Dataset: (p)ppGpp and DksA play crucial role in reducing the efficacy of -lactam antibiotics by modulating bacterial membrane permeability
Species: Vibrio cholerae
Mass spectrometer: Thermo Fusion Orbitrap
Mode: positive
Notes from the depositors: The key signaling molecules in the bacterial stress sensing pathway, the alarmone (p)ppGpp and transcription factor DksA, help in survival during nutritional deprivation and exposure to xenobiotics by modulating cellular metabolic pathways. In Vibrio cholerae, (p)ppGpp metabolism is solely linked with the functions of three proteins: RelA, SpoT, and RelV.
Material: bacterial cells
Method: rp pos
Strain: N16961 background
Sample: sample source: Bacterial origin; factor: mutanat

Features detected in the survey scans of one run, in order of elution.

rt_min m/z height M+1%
4.65 362.1922 5.7e4 -
4.71 417.2345 5.1e4 -
4.74 648.2724 3.5e5 29
4.74 219.1339 9.7e4 -
4.80 261.1445 2.6e5 13
4.86 255.0588 2.6e5 9
4.86 260.1605 1.3e5 -
4.86 233.0768 9.2e4 9
4.86 250.1034 5.1e4 12
4.86 215.0662 4.6e4 -
4.89 302.1963 3.5e5 -
4.92 346.1974 6.0e4 -
4.92 646.2568 5.1e4 -
4.95 209.0421 2.6e5 -
4.95 169.0496 1.5e5 -
4.95 497.1161 6.5e4 38
4.95 229.1547 6.1e4 -
5.00 233.1497 3.5e5 -
5.00 243.1830 1.3e5 26
5.00 247.1289 4.8e4 -
5.03 318.1661 6.6e4 -
5.06 261.1445 9.3e4 -
5.06 300.1919 4.7e4 -
5.09 326.1097 2.0e6 14
5.09 348.0915 2.8e5 -
5.09 152.0567 8.4e4 -
5.09 360.2130 7.9e4 -
5.18 311.0987 4.4e5 -
5.18 534.2771 1.4e5 -
5.21 231.1703 1.9e5 -
5.24 149.0026 1.4e5 -
5.24 332.2181 6.1e4 -
5.27 229.1547 2.9e5 14
5.27 730.2428 2.3e5 31
5.27 365.6251 1.7e5 34
5.27 163.9767 1.4e5 -
5.30 302.2075 1.4e5 15
5.48 298.0969 4.2e5 12
5.48 549.0782 7.8e4 41
5.48 293.1910 6.0e4 -
5.51 728.2271 1.8e5 35
5.51 231.1704 1.6e5 12
5.51 364.6173 8.3e4 34
5.54 205.0973 5.4e5 11
5.54 188.0706 1.7e5 -
5.57 476.1878 4.7e4 -
5.60 296.1356 1.8e6 13
5.60 820.8492 6.5e4 -
5.63 162.9914 4.7e4 -
5.69 174.0220 5.6e4 -
5.72 396.5440 5.3e4 -
5.72 383.1943 4.7e4 -
5.83 371.2168 2.8e5 43
5.83 556.3217 6.9e4 -
5.83 300.1918 5.4e4 18
5.86 275.0486 4.5e5 13
5.86 231.1704 4.4e5 11
5.86 297.0305 1.5e5 -
5.86 314.2074 6.5e4 -
5.98 185.0808 6.1e4 -
6.07 316.2231 1.3e5 20
6.07 185.0808 7.7e4 11
6.10 346.1973 1.8e5 17
6.10 305.1571 7.8e4 -
6.10 283.1751 6.5e4 -
6.10 207.0628 6.1e4 10
6.10 300.2021 5.4e4 -
6.25 316.2231 6.4e4 -
6.37 245.1860 6.0e4 -
6.40 125.0390 5.7e4 -
6.40 162.9914 4.8e4 -
6.57 344.2280 1.2e5 -
6.57 349.1834 9.9e4 -
6.57 327.2014 8.7e4 -
6.60 457.1120 2.1e5 -
6.63 334.1762 6.1e4 -
6.72 414.8971 6.8e4 66
6.75 245.1861 7.0e5 13
6.75 541.2800 1.1e5 57
6.78 328.2231 5.8e4 -
6.78 162.9914 4.8e4 -
6.84 392.2181 7.4e4 -
6.90 346.1974 5.1e4 15
6.99 359.2290 6.8e4 -
6.99 518.2823 5.4e4 25
7.02 238.0994 5.6e4 -
7.14 377.1457 1.5e5 -
7.14 340.2595 6.3e4 22
7.16 332.2180 7.5e4 -
7.19 360.2129 7.2e4 -
7.19 573.7931 4.8e4 -
7.22 443.7659 2.2e5 42
7.25 437.2358 1.2e5 -
7.28 432.2804 1.4e5 -
7.28 415.2539 8.3e4 -
7.31 374.2287 7.3e4 -
7.40 301.1687 5.1e4 -
7.40 162.9914 4.6e4 -
7.43 330.2388 8.9e4 -
7.46 239.0890 2.4e5 -
